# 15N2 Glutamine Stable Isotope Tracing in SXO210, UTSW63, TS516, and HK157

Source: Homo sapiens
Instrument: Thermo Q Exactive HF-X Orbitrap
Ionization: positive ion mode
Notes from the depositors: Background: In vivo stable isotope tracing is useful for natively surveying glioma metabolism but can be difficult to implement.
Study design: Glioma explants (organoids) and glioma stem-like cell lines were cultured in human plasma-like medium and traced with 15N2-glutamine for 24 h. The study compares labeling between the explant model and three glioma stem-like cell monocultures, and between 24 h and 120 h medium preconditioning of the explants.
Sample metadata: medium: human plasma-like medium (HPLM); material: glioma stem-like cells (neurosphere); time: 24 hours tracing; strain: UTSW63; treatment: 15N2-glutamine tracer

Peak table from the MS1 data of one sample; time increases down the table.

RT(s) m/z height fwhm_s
858 298.993 1.2e5 110
858 74.060 1.0e5 63
858 367.910 8.8e4 90
858 461.899 5.0e4 51
858 316.954 4.2e4 21
858 240.995 4.0e4 47
858 296.101 3.9e4 64
858 132.084 3.3e4 12
858 365.206 3.1e4 26
858 193.133 3.0e4 7
859 161.049 1.3e5 106
859 355.068 1.1e5 96
859 409.920 1.0e5 123
859 826.713 4.2e4 22
859 454.876 3.7e4 26
859 432.084 3.7e4 18
859 223.000 3.0e4 21
859 275.923 2.7e4 25
859 510.837 2.7e4 16
859 146.980 2.5e4 12
859 276.195 2.2e4 18
859 157.097 2.2e4 15
859 129.102 2.1e4 7
859 115.050 1.9e4 9
860 352.920 1.4e5 57
860 205.047 1.3e5 97
860 225.042 1.1e5 91
860 216.011 6.9e4 67
860 265.007 5.2e4 22
860 200.058 4.8e4 9
860 232.060 4.7e4 14
860 352.970 4.0e4 65
860 494.848 3.8e4 23
860 250.891 3.5e4 43
860 143.106 2.8e4 15
860 121.101 2.6e4 14
860 416.912 2.4e4 36
860 542.813 2.3e4 8
860 177.086 2.2e4 8
861 219.026 5.0e4 29
861 536.858 5.0e4 5
861 237.115 4.9e4 22
861 224.908 3.4e4 33
861 171.131 2.6e4 12
861 818.729 2.1e4 6
861 239.138 2.0e4 11
862 86.060 1.5e5 289
862 256.983 8.1e4 96
862 373.097 4.7e4 26
862 690.793 4.1e4 27
862 334.910 3.7e4 22
862 195.122 3.3e4 22
864 144.023 2.2e5 80
864 293.987 8.7e4 99
864 554.814 8.1e4 74
864 448.115 7.5e4 127
864 496.866 6.9e4 40
864 392.873 6.9e4 21
864 122.106 6.8e4 56
864 358.959 6.5e4 46
864 122.084 6.4e4 19
864 90.074 6.0e4 12
864 233.967 5.5e4 30
864 375.007 4.6e4 8
864 186.039 3.8e4 11
864 370.121 3.6e4 115
864 120.023 3.3e4 19
864 268.132 3.1e4 13
864 169.133 3.0e4 15
864 115.094 2.8e4 13
864 455.813 2.6e4 26
864 445.134 2.4e4 8
864 85.051 2.2e4 16
864 300.961 2.1e4 11
864 148.060 2.1e4 13
865 281.966 1.5e5 135
865 257.037 1.1e5 44
865 258.021 1.1e5 70
865 293.933 7.8e4 89
865 126.055 7.7e4 53
865 376.970 5.9e4 61
865 144.065 5.7e4 18
865 199.038 5.4e4 12
865 391.875 5.3e4 49
865 201.071 4.1e4 49
865 418.891 3.9e4 106
865 83.061 3.6e4 21
865 214.983 3.2e4 7
865 186.029 3.0e4 9
865 336.943 2.4e4 13
865 160.096 2.4e4 11
865 508.001 2.4e4 7
865 105.042 2.3e4 22
865 134.081 2.1e4 14
866 91.054 2.4e5 403
866 239.094 2.2e5 214
866 316.949 6.0e4 9
866 310.200 5.5e4 14
866 432.886 3.3e4 11
866 371.117 2.9e4 41
866 513.892 2.5e4 13
866 122.089 2.1e4 16
866 138.054 1.9e4 9
867 311.943 1.4e5 95
867 317.987 8.2e4 44
867 190.107 8.2e4 54
867 109.101 4.2e4 87
867 355.010 3.2e4 16
867 313.112 2.7e4 7
867 449.113 1.9e4 10
867 356.068 1.9e4 19
868 393.946 2.3e5 132
868 179.060 1.7e5 70
868 353.954 1.0e5 113
868 100.075 7.5e4 8
868 111.091 7.4e4 26
868 357.926 5.8e4 23
868 412.887 3.6e4 40
868 213.159 3.6e4 11
868 72.044 3.0e4 19
868 139.050 3.0e4 15
868 94.045 2.9e4 5
868 118.110 2.7e4 303
868 85.028 2.4e4 9
868 454.856 2.3e4 40
868 574.761 2.0e4 8
869 203.052 1.8e5 62
869 402.178 1.8e5 178
869 295.102 1.7e5 179
869 208.117 1.2e5 293
869 197.016 5.1e4 39
869 145.097 4.3e4 11
869 802.755 3.7e4 25
869 132.076 3.3e4 12
869 511.855 3.2e4 36
869 186.081 2.4e4 18
869 254.979 2.4e4 7
869 209.012 2.2e4 14
869 386.151 2.0e4 5
869 159.112 2.0e4 12
869 171.137 1.9e4 8
873 98.071 1.2e5 11
877 81.070 1.1e5 5
882 448.115 1.8e4 15
888 223.080 2.0e5 11
888 207.032 2.0e5 6
888 312.132 5.7e4 11
888 73.047 5.4e4 10
888 162.033 5.1e4 16
888 388.126 4.8e4 11
888 74.060 4.2e4 7
888 205.028 3.1e4 11
888 208.031 2.9e4 6
888 329.159 2.9e4 11
888 147.065 2.6e4 11
888 144.023 2.6e4 16
888 341.016 2.2e4 5
888 465.142 1.9e4 15
889 209.011 7.7e4 11
889 163.017 6.3e4 12
889 312.137 3.5e4 6
889 138.135 3.3e4 11
889 73.065 3.1e4 6
889 405.175 2.3e4 10
889 145.007 2.0e4 14
889 239.102 1.9e4 11
895 132.076 1.0e5 6
896 198.096 2.4e4 19
899 147.065 4.7e4 5
899 115.076 2.0e4 5
899 760.582 1.9e4 13
901 221.077 3.8e4 14
901 221.102 1.9e4 12
903 465.142 2.9e4 11
905 359.062 2.8e4 11
905 96.088 1.8e4 7
906 73.047 1.5e5 5
906 123.079 1.1e5 5
906 73.065 6.7e4 7
906 151.024 2.6e4 14
907 221.089 6.8e4 15
907 280.121 2.0e4 9
908 224.824 6.2e4 18
908 221.077 5.9e4 14
908 352.920 2.2e4 9
909 210.133 2.3e4 12
910 115.036 2.3e4 28
912 77.071 2.4e4 20
912 300.859 2.0e4 22
912 106.077 1.8e4 15
913 171.148 7.0e4 18
913 241.097 1.9e4 18
914 221.077 5.8e4 9
915 329.164 2.0e4 13
917 191.037 2.6e4 18
919 371.234 2.8e4 5
920 357.072 2.6e4 8
920 115.075 2.2e4 23
921 375.094 7.1e4 19
921 295.195 2.6e4 9
921 308.024 1.9e4 12
926 237.115 1.4e5 21
926 312.132 1.2e5 36
926 209.028 1.1e5 10
926 358.065 6.9e4 13
926 330.157 6.7e4 19
927 224.062 2.2e5 12
927 164.091 1.8e5 13
927 225.060 1.5e5 12
927 90.073 1.3e5 13
927 221.089 1.1e5 19
927 150.044 9.9e4 12
927 221.077 9.4e4 9
927 221.146 8.1e4 10
927 87.080 7.2e4 8
927 221.092 5.9e4 6
927 208.035 5.9e4 8
927 388.148 5.8e4 12
927 210.990 5.5e4 12
927 238.110 5.4e4 8
927 298.103 5.1e4 9
927 266.998 4.1e4 10
927 85.065 4.0e4 10
927 161.096 3.8e4 14
927 389.126 3.6e4 16
928 241.091 2.2e5 41
928 123.079 2.1e5 6
928 73.047 1.7e5 8
928 208.031 1.6e5 12
928 227.021 1.5e5 17
928 99.055 1.4e5 6
928 109.101 1.1e5 10
928 405.179 9.5e4 7
928 132.083 9.1e4 13
928 82.073 8.2e4 13
928 133.085 7.4e4 10
928 224.822 7.2e4 12
928 206.102 7.1e4 8
928 449.112 6.2e4 7
928 145.122 6.2e4 12
928 285.008 6.1e4 10
928 295.009 5.6e4 12
928 298.081 5.2e4 6
928 315.109 4.7e4 10
928 107.060 4.6e4 12
928 406.172 4.4e4 8
928 91.057 4.2e4 12
928 249.061 4.2e4 9
928 187.126 4.2e4 9
928 113.096 4.0e4 12
928 189.091 4.0e4 7
928 123.116 3.0e4 9
928 92.774 2.8e4 16
928 95.018 2.4e4 8
929 73.065 2.1e5 12
929 283.047 1.5e5 10
929 240.097 1.3e5 19
929 298.098 1.0e5 9
929 85.039 1.0e5 7
929 101.059 9.2e4 12
929 329.159 8.9e4 10
929 167.055 7.2e4 12
929 299.078 6.5e4 10
929 314.112 6.5e4 34
929 97.064 5.4e4 9
929 80.049 4.9e4 14
929 199.180 3.8e4 13
929 72.081 3.5e4 13
929 102.997 3.4e4 10
929 111.044 2.5e4 12
930 95.085 2.3e5 12
930 282.049 2.3e5 12
930 205.028 1.4e5 12
930 121.101 1.3e5 12
930 153.127 9.3e4 15
930 79.054 9.0e4 12
930 170.096 8.4e4 8
930 93.070 8.1e4 10
930 210.010 6.6e4 10
930 114.055 6.1e4 12
930 300.859 5.2e4 13
930 117.102 4.8e4 13
930 373.114 3.7e4 8
930 218.042 3.6e4 13
930 72.044 3.4e4 9
930 97.028 3.4e4 14
931 74.060 1.8e5 9
931 224.824 1.4e5 12
931 311.943 7.7e4 8
931 144.064 7.4e4 9
931 300.060 6.7e4 12
931 187.029 6.7e4 9
931 262.110 6.7e4 9
931 155.990 6.6e4 9
931 90.037 6.4e4 14
931 250.037 6.3e4 8
931 127.111 5.4e4 10
931 371.232 4.8e4 10
931 298.943 4.6e4 10
931 150.048 4.5e4 9
931 178.986 4.4e4 7
931 157.122 4.2e4 7
931 129.091 2.6e4 15
931 167.106 2.6e4 13
933 341.017 2.2e5 10
933 143.106 1.9e5 10
933 198.000 1.8e5 10
933 120.023 1.5e5 10
933 388.126 1.3e5 19
933 432.084 1.3e5 7
933 233.967 1.1e5 7
933 293.933 1.1e5 8
933 179.990 9.9e4 9
933 249.057 9.8e4 10
933 313.142 9.3e4 10
933 390.876 8.9e4 6
933 151.041 8.1e4 7
933 257.967 7.5e4 10
933 359.027 7.5e4 9
933 198.984 7.1e4 10
933 468.853 7.0e4 7
933 124.039 5.9e4 9
933 466.139 5.8e4 6
933 99.080 4.8e4 6
933 301.057 4.6e4 10
933 121.064 4.3e4 12
933 275.977 4.3e4 5
933 107.085 3.9e4 12
933 256.933 3.8e4 5
933 77.625 3.3e4 15
933 101.071 3.2e4 8
934 102.013 1.8e5 7
934 198.096 1.6e5 12
934 143.039 1.6e5 8
934 331.044 1.3e5 9
934 136.021 1.2e5 12
934 334.910 1.1e5 10
934 315.078 1.0e5 10
934 83.049 9.9e4 12
934 118.068 9.6e4 8
934 452.879 9.6e4 6
934 93.021 9.1e4 8
934 318.937 9.0e4 9
934 352.920 8.7e4 7
934 351.936 7.9e4 9
934 171.137 6.5e4 10
934 308.090 6.3e4 10
934 335.943 6.0e4 9
934 103.086 5.7e4 8
934 97.039 4.8e4 6
934 375.936 4.7e4 5
934 313.982 4.4e4 10
